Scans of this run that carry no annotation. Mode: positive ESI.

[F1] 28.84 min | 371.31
{"m_z": [110.89, 128.99, 147.01, 234.90, 240.93, 254.75, 259.11, 303.01, 329.10, 352.38, 353.25, 354.16, 354.94, 371.25], "I": [907, 6938, 4233, 667, 3218, 1240, 10000, 662, 1274, 792, 2295, 830, 1544, 3457]}

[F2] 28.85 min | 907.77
{"m_z": [603.53, 625.41, 626.53, 653.90, 689.66, 714.79, 746.63, 771.88, 788.61, 795.64, 848.30, 848.91, 862.84, 890.59], "I": [1903, 10000, 710, 762, 675, 729, 600, 565, 1724, 704, 3325, 662, 597, 1323]}

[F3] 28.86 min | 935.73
{"m_z": [343.26, 619.39, 638.80, 639.46, 771.28, 781.63, 815.58, 875.52, 877.26, 899.14, 900.08, 917.30, 917.81, 935.68], "I": [158, 267, 204, 171, 134, 249, 426, 1614, 125, 136, 115, 229, 204, 10000]}

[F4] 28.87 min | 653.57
{"m_z": [288.84, 315.25, 383.32, 500.58, 516.70, 531.46, 533.34, 584.89, 593.35, 596.61, 617.55, 635.29, 636.38, 653.49], "I": [537, 545, 2493, 461, 950, 449, 663, 1146, 1504, 554, 863, 1331, 1084, 10000]}

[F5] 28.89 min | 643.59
{"m_z": [322.89, 435.17, 476.42, 488.22, 520.42, 521.58, 583.60, 598.36, 599.67, 611.08, 615.63, 625.34, 626.24, 643.81], "I": [1107, 936, 807, 972, 682, 1046, 1033, 861, 1114, 683, 961, 10000, 2286, 2390]}

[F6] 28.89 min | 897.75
{"m_z": [319.11, 321.15, 361.44, 613.49, 614.42, 615.42, 639.44, 640.31, 641.42, 642.31, 728.83, 762.66, 838.58, 880.69], "I": [1392, 2800, 448, 3691, 724, 2590, 428, 607, 10000, 1143, 446, 523, 463, 532]}

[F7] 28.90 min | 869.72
{"m_z": [293.09, 319.23, 489.47, 586.65, 613.50, 732.48, 753.40, 787.46, 809.38, 811.05, 833.22, 834.58, 851.63, 869.61], "I": [133, 484, 74, 94, 1476, 98, 84, 89, 490, 179, 151, 159, 121, 10000]}

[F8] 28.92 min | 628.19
{"m_z": [355.17, 370.97, 372.08, 373.36, 375.28, 444.97, 467.30, 545.08, 592.46, 595.58, 609.58, 610.31, 619.22, 628.43], "I": [6675, 10000, 2930, 3347, 3989, 5435, 2988, 3704, 3250, 2844, 8047, 7983, 3032, 8667]}

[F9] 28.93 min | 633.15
{"m_z": [320.08, 321.44, 376.08, 377.49, 411.33, 454.34, 474.90, 497.97, 516.81, 573.55, 574.29, 614.53, 615.38, 633.30], "I": [7718, 4213, 7327, 4224, 4876, 4887, 4450, 4548, 4307, 9428, 6540, 7617, 9706, 10000]}

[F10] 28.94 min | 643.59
{"m_z": [315.10, 343.30, 371.23, 374.26, 407.45, 421.07, 508.99, 563.03, 575.76, 584.34, 587.41, 612.50, 626.30, 627.26], "I": [1449, 1633, 2131, 1527, 1350, 2091, 1493, 2766, 2510, 2310, 3315, 2212, 10000, 6069]}

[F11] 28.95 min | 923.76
{"m_z": [319.18, 320.30, 321.33, 468.41, 622.35, 627.47, 629.49, 639.59, 640.46, 641.56, 642.40, 728.05, 789.68, 862.52], "I": [1362, 516, 762, 517, 571, 713, 2017, 2446, 2402, 4238, 10000, 632, 673, 666]}

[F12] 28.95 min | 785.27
{"m_z": [489.17, 515.41, 529.39, 535.49, 617.26, 619.35, 665.51, 669.29, 678.62, 725.41, 727.76, 766.39, 767.08, 785.54], "I": [667, 410, 1138, 429, 405, 443, 645, 566, 593, 1067, 529, 1831, 763, 10000]}

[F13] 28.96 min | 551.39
{"m_z": [211.04, 267.06, 270.97, 393.08, 425.24, 465.23, 469.22, 475.43, 491.42, 506.48, 517.60, 532.52, 533.33, 551.55], "I": [1334, 2456, 891, 1523, 1202, 2167, 1017, 894, 2223, 1381, 852, 979, 5640, 10000]}

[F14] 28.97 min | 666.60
{"m_z": [409.36, 439.15, 462.67, 491.29, 530.72, 557.27, 585.40, 606.38, 607.25, 637.08, 639.29, 647.91, 648.54, 649.28], "I": [1896, 2322, 2260, 1573, 3171, 1519, 1910, 10000, 6885, 1512, 1693, 2017, 2725, 3713]}

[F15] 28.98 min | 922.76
{"m_z": [319.28, 625.34, 634.56, 639.40, 650.70, 701.30, 703.04, 741.30, 766.54, 786.45, 802.46, 862.45, 892.57, 922.71], "I": [656, 186, 140, 3938, 366, 208, 125, 101, 134, 287, 157, 630, 160, 10000]}

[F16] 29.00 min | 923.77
{"m_z": [319.25, 565.17, 639.58, 640.44, 641.65, 643.34, 789.03, 803.39, 854.86, 863.57, 865.13, 905.37, 923.61, 924.14], "I": [142, 77, 345, 853, 316, 81, 100, 153, 95, 797, 129, 98, 10000, 1816]}

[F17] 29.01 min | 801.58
{"m_z": [319.38, 505.43, 519.50, 523.40, 533.17, 545.46, 613.42, 643.51, 661.23, 664.48, 741.00, 741.62, 783.10, 801.58], "I": [1696, 1552, 355, 430, 551, 3550, 2627, 573, 428, 443, 528, 902, 706, 10000]}

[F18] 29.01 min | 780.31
{"m_z": [295.18, 497.23, 539.71, 549.15, 629.47, 659.51, 660.56, 665.72, 719.51, 720.41, 761.55, 762.21, 763.09, 780.39], "I": [467, 514, 589, 747, 451, 2214, 415, 565, 10000, 2593, 460, 551, 5962, 2290]}

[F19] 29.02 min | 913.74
{"m_z": [496.88, 614.58, 615.54, 616.42, 630.50, 655.52, 656.23, 656.74, 657.30, 759.59, 793.26, 824.29, 853.60, 913.66], "I": [143, 800, 330, 928, 164, 1047, 668, 724, 218, 204, 251, 246, 145, 10000]}

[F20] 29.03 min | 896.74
{"m_z": [319.28, 515.46, 577.38, 593.56, 599.63, 613.52, 639.56, 640.56, 692.50, 760.57, 827.82, 836.48, 860.35, 896.77], "I": [1127, 68, 123, 89, 200, 1570, 2103, 110, 112, 76, 74, 68, 101, 10000]}

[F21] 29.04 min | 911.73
{"m_z": [606.79, 613.51, 614.41, 615.41, 627.07, 641.86, 653.45, 654.39, 655.69, 791.59, 819.32, 854.86, 865.86, 911.63], "I": [110, 1405, 530, 247, 96, 91, 457, 1075, 714, 109, 131, 108, 184, 10000]}

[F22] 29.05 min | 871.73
{"m_z": [296.39, 321.29, 509.64, 614.34, 615.48, 616.45, 690.49, 728.04, 816.83, 818.39, 825.95, 833.82, 842.39, 849.12], "I": [395, 2434, 487, 361, 10000, 1165, 370, 860, 453, 527, 789, 407, 1259, 591]}

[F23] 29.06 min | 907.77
{"m_z": [484.15, 578.40, 611.66, 625.12, 625.65, 631.24, 679.30, 787.43, 824.80, 839.64, 847.44, 853.32, 888.66, 907.61], "I": [175, 208, 223, 623, 1158, 709, 840, 1008, 171, 184, 3018, 208, 168, 10000]}

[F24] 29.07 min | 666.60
{"m_z": [247.45, 395.49, 428.30, 453.06, 487.25, 530.79, 547.61, 599.32, 607.39, 607.91, 623.32, 630.96, 649.23, 650.26], "I": [3604, 2761, 3008, 3374, 2939, 5552, 5254, 2524, 10000, 4099, 2939, 3384, 3362, 6201]}

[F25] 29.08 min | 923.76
{"m_z": [319.26, 321.39, 611.38, 613.50, 627.74, 639.52, 640.51, 641.50, 653.46, 667.50, 863.90, 864.57, 906.28, 924.13], "I": [1674, 398, 618, 449, 446, 5127, 842, 10000, 326, 544, 356, 534, 389, 2220]}

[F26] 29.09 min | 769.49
{"m_z": [491.27, 493.42, 519.24, 610.45, 662.87, 709.36, 727.62, 769.75], "I": [10000, 370, 4082, 241, 202, 375, 278, 247]}

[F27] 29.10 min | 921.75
{"m_z": [319.34, 443.65, 541.63, 551.13, 584.19, 605.68, 637.38, 638.50, 639.38, 640.68, 725.06, 801.62, 861.42, 921.70], "I": [211, 83, 73, 113, 84, 116, 118, 155, 542, 82, 173, 191, 1777, 10000]}

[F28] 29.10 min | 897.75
{"m_z": [319.18, 320.12, 321.24, 322.10, 600.57, 613.57, 614.64, 615.53, 616.53, 629.18, 641.48, 642.44, 643.40, 881.70], "I": [1257, 1384, 906, 770, 664, 1206, 1642, 3850, 4307, 968, 5381, 10000, 2069, 2781]}

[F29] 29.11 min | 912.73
{"m_z": [335.17, 613.41, 614.51, 615.40, 616.42, 626.55, 627.68, 629.44, 654.50, 655.47, 656.57, 657.63, 894.20, 912.72], "I": [263, 1277, 377, 1700, 199, 168, 147, 200, 214, 3215, 307, 163, 155, 10000]}

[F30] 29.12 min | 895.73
{"m_z": [602.58, 629.23, 638.18, 639.41, 726.65, 812.44, 834.91, 835.44, 837.64, 895.53, 896.05], "I": [66, 65, 59, 56, 73, 96, 110, 327, 57, 10000, 1554]}

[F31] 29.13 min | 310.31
{"m_z": [113.98, 128.91, 142.88, 155.96, 157.19, 171.11, 185.20, 199.14, 241.27, 242.83, 248.28, 269.22, 276.24, 294.18], "I": [2219, 2087, 5107, 3340, 3684, 3669, 2576, 2495, 4106, 2993, 4043, 2496, 5215, 10000]}

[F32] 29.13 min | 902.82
{"m_z": [546.83, 550.57, 600.97, 603.55, 617.60, 644.54, 738.69, 841.73, 858.71, 866.23, 867.73, 874.49, 884.38, 902.96], "I": [301, 356, 400, 10000, 405, 511, 291, 369, 586, 312, 448, 581, 389, 3571]}

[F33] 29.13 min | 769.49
{"m_z": [487.39, 491.21, 492.35, 519.29, 520.31, 564.12, 566.55, 580.08, 634.66, 643.37, 653.85, 664.60, 717.00, 728.22], "I": [469, 9897, 10000, 2100, 4377, 1411, 1092, 573, 606, 536, 518, 779, 677, 570]}

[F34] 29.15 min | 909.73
{"m_z": [537.34, 604.57, 613.38, 625.04, 625.61, 626.41, 627.54, 653.46, 737.37, 789.46, 791.47, 822.62, 849.28, 909.62], "I": [129, 387, 848, 201, 891, 1232, 201, 465, 111, 227, 125, 156, 768, 10000]}

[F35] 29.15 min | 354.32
{"m_z": [110.90, 128.94, 295.21, 296.23, 313.11, 314.17, 314.70, 331.08, 332.13, 354.28], "I": [236, 202, 656, 910, 8535, 10000, 289, 2854, 3511, 746]}

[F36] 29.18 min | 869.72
{"m_z": [319.09, 551.22, 585.12, 600.68, 612.99, 613.58, 614.35, 733.82, 734.53, 802.29, 810.72, 811.64, 833.98, 869.78], "I": [2605, 663, 441, 410, 719, 10000, 1785, 412, 1458, 794, 391, 1057, 1010, 3323]}

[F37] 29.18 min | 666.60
{"m_z": [283.23, 311.24, 359.88, 406.40, 490.39, 533.36, 550.69, 591.13, 607.66, 609.27, 622.04, 625.48, 650.78, 651.34], "I": [6191, 10000, 424, 451, 515, 490, 432, 648, 693, 1621, 599, 508, 427, 457]}

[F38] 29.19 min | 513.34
{"m_z": [260.84, 293.03, 335.16, 377.17, 383.25, 401.22, 422.70, 431.20, 432.38, 444.83, 467.48, 495.34, 496.29, 513.54], "I": [1285, 1794, 2083, 1292, 1349, 1810, 1232, 1863, 1689, 3357, 1562, 6670, 8535, 10000]}

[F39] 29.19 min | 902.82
{"m_z": [489.45, 599.43, 603.49, 604.50, 609.31, 647.72, 766.27, 783.27, 786.75, 843.53, 859.46, 875.49, 885.65, 902.81], "I": [957, 925, 10000, 6221, 1799, 991, 2144, 918, 1746, 8691, 1011, 2083, 1504, 2954]}

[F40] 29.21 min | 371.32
{"m_z": [110.89, 128.93, 146.88, 240.79, 252.29, 254.86, 258.96, 303.09, 326.31, 329.25, 344.24, 353.24, 354.23, 371.22], "I": [1786, 6455, 5435, 2291, 1075, 869, 10000, 730, 801, 964, 859, 1125, 901, 1989]}

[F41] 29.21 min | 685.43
{"m_z": [233.24, 333.16, 480.69, 527.37, 548.69, 602.49, 617.84, 625.62, 639.77, 646.55, 661.67, 667.30, 668.52, 685.64], "I": [3274, 4702, 4368, 5596, 3298, 10000, 3374, 5298, 3127, 3752, 5400, 8945, 4077, 3970]}

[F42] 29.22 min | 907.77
{"m_z": [350.50, 603.36, 611.34, 625.40, 626.65, 651.40, 658.26, 690.72, 727.15, 738.12, 847.90, 848.42, 864.33, 889.82], "I": [598, 3247, 831, 10000, 2935, 695, 894, 760, 531, 647, 583, 4971, 814, 717]}

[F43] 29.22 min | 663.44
{"m_z": [292.80, 393.20, 407.14, 474.81, 475.42, 476.96, 489.30, 491.35, 505.25, 551.42, 603.50, 605.33, 607.31, 631.08], "I": [1696, 1814, 10000, 2357, 5391, 2556, 3394, 7148, 8677, 4219, 4736, 1393, 8369, 2324]}

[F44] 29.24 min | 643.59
{"m_z": [377.14, 430.26, 467.42, 506.90, 524.93, 526.98, 564.59, 565.58, 581.54, 583.17, 587.27, 599.44, 625.45, 626.46], "I": [3438, 2717, 5215, 7632, 10000, 3074, 3289, 3657, 3459, 3752, 2930, 2861, 4314, 6235]}

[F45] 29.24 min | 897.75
{"m_z": [319.19, 320.20, 321.13, 399.93, 577.41, 599.51, 613.47, 614.51, 615.46, 616.41, 641.39, 642.56, 879.84, 898.10], "I": [2876, 869, 2383, 556, 492, 707, 3052, 892, 3589, 1175, 10000, 2357, 550, 905]}

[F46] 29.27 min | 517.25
{"m_z": [242.81, 265.38, 399.19, 400.79, 405.51, 439.15, 448.81, 459.19, 471.30, 475.26, 498.40, 499.22, 499.94, 517.12], "I": [2156, 1487, 8823, 2803, 2588, 1637, 3120, 1993, 2659, 2795, 2268, 10000, 1921, 1519]}

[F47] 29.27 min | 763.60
{"m_z": [260.93, 387.08, 393.22, 485.49, 495.51, 496.49, 643.30, 656.03, 703.35, 704.39, 710.22, 727.23, 745.34, 763.58], "I": [479, 512, 7476, 468, 567, 666, 1388, 538, 10000, 606, 516, 792, 965, 1174]}

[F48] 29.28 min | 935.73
{"m_z": [615.21, 634.56, 639.70, 652.73, 678.58, 755.47, 815.53, 818.80, 853.76, 875.48, 877.26, 898.78, 917.36, 935.63], "I": [139, 116, 359, 91, 73, 215, 205, 111, 114, 1155, 75, 125, 320, 10000]}

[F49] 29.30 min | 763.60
{"m_z": [281.32, 301.16, 393.35, 394.36, 586.18, 601.33, 603.39, 645.34, 655.94, 704.50, 705.48, 706.05, 735.21, 763.55], "I": [379, 335, 8203, 10000, 475, 472, 459, 348, 549, 2588, 1036, 415, 576, 594]}

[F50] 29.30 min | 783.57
{"m_z": [393.25, 413.27, 439.52, 491.53, 621.59, 622.65, 641.72, 668.46, 715.33, 723.32, 747.61, 765.15, 765.86, 783.57], "I": [10000, 3032, 483, 473, 413, 446, 686, 409, 600, 2991, 511, 443, 515, 2170]}

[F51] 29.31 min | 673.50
{"m_z": [319.25, 321.24, 375.33, 376.22, 377.43, 401.09, 604.73, 613.15, 614.31, 631.59, 637.19, 655.45, 656.25, 673.59], "I": [10000, 2194, 8618, 2644, 1469, 1359, 1320, 2546, 1877, 1272, 1217, 1971, 1171, 3555]}

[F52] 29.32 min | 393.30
{"m_z": [281.13, 282.11, 393.19], "I": [10000, 2467, 9497]}

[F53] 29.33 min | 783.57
{"m_z": [301.17, 393.34, 394.40, 413.31, 414.32, 658.13, 668.45, 738.09, 740.56, 766.62], "I": [226, 9204, 10000, 1754, 2837, 411, 271, 561, 218, 383]}

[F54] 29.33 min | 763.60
{"m_z": [393.21, 394.29, 395.31, 415.09, 471.26, 481.25, 637.30, 645.11, 645.80, 650.49, 655.26, 658.23, 705.38, 756.16], "I": [3936, 10000, 7725, 361, 418, 535, 339, 1011, 527, 339, 478, 378, 4592, 454]}

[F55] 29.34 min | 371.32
{"m_z": [110.86, 111.91, 128.93, 129.93, 146.90, 147.89, 240.77, 241.91, 258.99, 260.01, 354.18], "I": [1364, 352, 6323, 1061, 6860, 1283, 3088, 1542, 10000, 4514, 444]}

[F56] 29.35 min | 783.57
{"m_z": [393.31, 394.24, 395.41, 399.00, 414.19, 415.12, 489.49, 529.59, 627.20, 641.45, 665.30, 724.98, 725.63, 767.46], "I": [9165, 10000, 8291, 1205, 5981, 4529, 1173, 1663, 1143, 1444, 1824, 2603, 1594, 1188]}

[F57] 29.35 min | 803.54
{"m_z": [393.23, 413.25, 546.31, 683.41, 801.94, 803.35], "I": [510, 10000, 242, 298, 207, 2494]}

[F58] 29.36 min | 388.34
{"m_z": [242.41, 258.20, 289.03, 296.30, 306.45, 317.48, 319.28, 321.08, 332.57, 344.30, 346.01, 350.43, 370.37, 388.40], "I": [623, 682, 543, 594, 1105, 591, 550, 719, 1292, 723, 975, 820, 1232, 10000]}

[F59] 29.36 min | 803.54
{"m_z": [301.15, 393.26, 394.15, 413.20, 414.27, 561.96, 599.59, 667.56, 668.89, 722.47, 758.48, 786.32, 803.73], "I": [148, 320, 348, 7227, 4951, 149, 155, 295, 247, 162, 158, 298, 10000]}

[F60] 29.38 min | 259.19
{"m_z": [111.05, 128.89, 146.87, 198.92, 240.82, 259.13], "I": [289, 3596, 10000, 238, 2751, 391]}

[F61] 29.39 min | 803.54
{"m_z": [301.20, 393.16, 413.32, 414.20, 415.25, 646.46, 728.40, 736.41, 745.27, 750.53, 759.29, 761.34, 787.92, 803.91], "I": [249, 502, 3101, 10000, 5791, 390, 279, 665, 2089, 426, 376, 274, 390, 839]}

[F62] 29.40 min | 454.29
{"m_z": [256.75, 372.10, 384.16, 394.22, 397.20, 407.92, 409.29, 411.23, 412.13, 427.38, 435.19, 436.20, 437.21, 454.36], "I": [677, 901, 930, 4233, 674, 641, 1195, 7246, 10000, 709, 2668, 1890, 1287, 5112]}

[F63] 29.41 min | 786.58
{"m_z": [284.08, 318.47, 393.19, 394.26, 395.35, 396.37, 413.23, 414.27, 415.35, 589.24, 640.41, 718.65, 740.36, 786.34], "I": [1639, 1664, 3860, 10000, 8701, 3845, 2996, 1550, 2649, 1868, 1522, 2213, 2313, 4050]}

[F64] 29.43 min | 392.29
{"m_z": [148.94, 149.90, 166.90, 167.85, 260.57, 261.41, 278.97, 280.05, 281.20, 351.06, 364.46, 374.07, 375.19, 392.30], "I": [10000, 6025, 2413, 1716, 332, 1713, 1321, 4036, 291, 280, 285, 420, 442, 2893]}

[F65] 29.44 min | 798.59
{"m_z": [502.07, 515.49, 613.25, 631.40, 646.76, 678.44, 699.42, 716.82, 754.23, 762.06, 766.57, 768.20, 779.56, 798.35], "I": [2981, 1704, 1427, 1370, 1531, 1985, 2118, 1572, 2717, 2139, 1399, 3735, 3745, 10000]}

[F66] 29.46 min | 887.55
{"m_z": [414.22, 488.21, 513.46, 514.31, 517.15, 575.44, 599.43, 604.52, 629.31, 630.57, 682.76, 750.32, 870.51, 887.74], "I": [895, 1745, 2109, 2561, 1249, 945, 935, 1098, 1516, 3862, 703, 1964, 849, 10000]}

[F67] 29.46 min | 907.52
{"m_z": [413.22, 517.26, 605.51, 633.47, 702.68, 726.48, 770.35, 786.32, 787.25, 838.68, 846.31, 847.37, 889.34, 907.65], "I": [768, 1766, 197, 402, 349, 177, 586, 312, 366, 335, 905, 2385, 385, 10000]}

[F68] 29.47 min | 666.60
{"m_z": [353.33, 499.39, 519.39, 520.47, 530.48, 540.90, 546.25, 550.33, 558.23, 581.37, 597.58, 606.26, 607.31, 649.45], "I": [1113, 1642, 1165, 1059, 4097, 1421, 1575, 1198, 1104, 1820, 2135, 6030, 10000, 3093]}

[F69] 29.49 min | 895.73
{"m_z": [612.42, 621.71, 639.02, 661.34, 835.42, 864.98, 875.68, 877.53, 895.59], "I": [72, 85, 65, 50, 339, 70, 72, 57, 10000]}

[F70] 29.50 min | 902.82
{"m_z": [603.55, 614.85, 645.29, 700.52, 744.38, 775.42, 825.13, 834.59, 841.92, 858.64, 883.89, 884.44, 885.18, 902.90], "I": [10000, 577, 665, 509, 629, 888, 1669, 773, 984, 857, 503, 767, 676, 7706]}

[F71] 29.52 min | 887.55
{"m_z": [488.24, 497.18, 517.18, 575.61, 589.38, 591.27, 631.30, 725.35, 782.37, 827.28, 827.79, 828.65, 869.67, 887.68], "I": [296, 262, 515, 499, 496, 540, 438, 476, 548, 259, 257, 619, 757, 10000]}

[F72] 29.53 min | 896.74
{"m_z": [277.08, 319.24, 441.07, 613.55, 614.61, 639.51, 692.14, 699.56, 836.47, 849.94, 854.97, 860.08, 896.66], "I": [66, 761, 67, 982, 77, 1946, 102, 55, 246, 63, 57, 58, 10000]}

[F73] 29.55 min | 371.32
{"m_z": [110.87, 128.87, 146.88, 240.39, 240.95, 258.95, 371.37], "I": [1337, 5742, 6001, 1079, 2573, 10000, 222]}

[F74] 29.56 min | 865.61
{"m_z": [393.16, 475.35, 495.28, 553.25, 565.69, 685.76, 745.59, 773.66, 805.44, 811.78, 821.46, 846.83, 847.42, 865.41], "I": [3371, 792, 7194, 461, 625, 364, 672, 488, 5932, 350, 626, 446, 1119, 10000]}

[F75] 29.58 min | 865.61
{"m_z": [393.31, 394.23, 495.40, 496.20, 535.44, 570.47, 581.20, 729.49, 730.89, 746.64, 806.37, 822.72, 839.50, 865.41], "I": [3103, 2177, 4778, 10000, 450, 731, 529, 421, 727, 540, 3333, 425, 522, 5576]}

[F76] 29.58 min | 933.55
{"m_z": [469.38, 631.31, 705.45, 771.09, 771.63, 933.55], "I": [56, 1394, 460, 71, 108, 10000]}

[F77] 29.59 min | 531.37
{"m_z": [326.61, 363.06, 363.91, 372.70, 394.83, 415.05, 429.28, 446.94, 462.68, 489.13, 503.31, 512.45, 513.37, 514.25], "I": [4543, 6230, 4463, 4812, 4500, 9619, 5015, 7158, 4624, 5181, 4375, 5034, 10000, 5532]}

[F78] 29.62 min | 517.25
{"m_z": [279.17, 328.97, 350.29, 362.28, 379.02, 390.86, 411.21, 457.15, 461.24, 473.26, 474.12, 498.38, 499.39, 517.34], "I": [1946, 2734, 1840, 1801, 1912, 2247, 1838, 2031, 2314, 2242, 5537, 3357, 10000, 4316]}

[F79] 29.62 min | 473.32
{"m_z": [361.23, 362.15, 413.23, 417.11, 417.63, 418.22, 431.17, 432.33, 473.30], "I": [2257, 820, 475, 10000, 703, 3562, 369, 205, 236]}

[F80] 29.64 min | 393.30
{"m_z": [281.15, 393.25], "I": [8330, 10000]}

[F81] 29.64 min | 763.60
{"m_z": [369.38, 393.29, 394.26, 471.29, 601.04, 602.67, 634.40, 657.71, 658.36, 696.04, 704.41, 705.61, 718.44, 728.76], "I": [669, 7124, 10000, 611, 573, 661, 790, 637, 692, 873, 4316, 2328, 679, 614]}

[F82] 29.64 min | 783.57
{"m_z": [277.37, 393.30, 413.27, 546.16, 555.25, 599.12, 627.83, 646.94, 667.59, 674.84, 715.59, 723.12, 739.42, 783.20], "I": [950, 10000, 1514, 607, 1048, 1241, 969, 1709, 1370, 767, 654, 1154, 1455, 6997]}

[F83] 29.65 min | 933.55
{"m_z": [469.37, 543.26, 631.28, 632.31, 704.86, 705.37, 706.41, 771.51], "I": [767, 259, 10000, 623, 338, 3345, 427, 567]}

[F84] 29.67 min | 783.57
{"m_z": [393.33, 394.45, 414.07, 490.38, 526.92, 648.24, 656.76, 668.38, 679.01, 707.07, 724.30, 726.32, 766.64, 783.96], "I": [10000, 2993, 1066, 1050, 813, 969, 1033, 3059, 913, 770, 4937, 3281, 865, 8438]}

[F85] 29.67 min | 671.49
{"m_z": [319.29, 375.19, 376.17, 392.64, 393.28, 479.17, 528.92, 534.68, 613.48, 640.90, 641.95, 653.43, 654.32, 671.44], "I": [9438, 10000, 671, 649, 1073, 1026, 582, 1077, 936, 669, 576, 3164, 737, 6572]}

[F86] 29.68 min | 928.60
{"m_z": [372.64, 587.73, 600.05, 607.62, 613.57, 629.57, 631.38, 671.53, 771.58, 792.34, 827.89, 882.72, 928.21, 928.80], "I": [307, 927, 486, 479, 565, 923, 451, 1827, 352, 457, 332, 528, 6240, 10000]}

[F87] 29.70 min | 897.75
{"m_z": [319.36, 320.19, 321.13, 601.93, 613.62, 614.48, 615.44, 616.38, 640.51, 641.49, 642.39, 784.74, 838.32, 844.03], "I": [2917, 658, 826, 1250, 2908, 1284, 4136, 1011, 644, 10000, 526, 527, 582, 653]}

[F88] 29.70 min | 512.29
{"m_z": [161.98, 226.21, 236.16, 240.97, 265.30, 353.91, 368.18, 430.18, 444.95, 465.42, 494.78, 495.29, 503.24, 512.58], "I": [848, 658, 673, 729, 715, 1226, 690, 2144, 1205, 660, 813, 10000, 1720, 3660]}

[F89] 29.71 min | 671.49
{"m_z": [319.22, 320.29, 321.34, 375.30, 376.17, 395.30, 501.31, 502.45, 536.58, 537.20, 537.88, 547.78, 613.62, 655.61], "I": [9893, 6484, 1843, 10000, 3569, 1571, 1252, 1362, 3513, 2136, 1879, 1742, 1787, 2651]}

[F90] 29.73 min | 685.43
{"m_z": [364.66, 375.44, 425.40, 451.52, 457.14, 548.89, 549.48, 555.39, 569.38, 616.85, 625.48, 634.70, 667.51, 685.49], "I": [3135, 2749, 2749, 2676, 3147, 2839, 2629, 7266, 6494, 10000, 5879, 4199, 3870, 5356]}

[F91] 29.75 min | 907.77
{"m_z": [543.38, 603.47, 611.51, 625.07, 625.61, 626.25, 653.46, 702.56, 703.97, 788.42, 840.44, 848.49, 862.94, 907.83], "I": [1411, 3604, 826, 2317, 10000, 2103, 1109, 930, 1310, 1960, 2255, 8999, 1008, 2268]}

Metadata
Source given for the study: sea water
MS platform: TSQ Vantage (Thermo Scientific)
This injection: method: reverse phase LC, TSQ Vantage SRM, ESI; material: surface seawater; setting: coastal bay, surface water
Dataset: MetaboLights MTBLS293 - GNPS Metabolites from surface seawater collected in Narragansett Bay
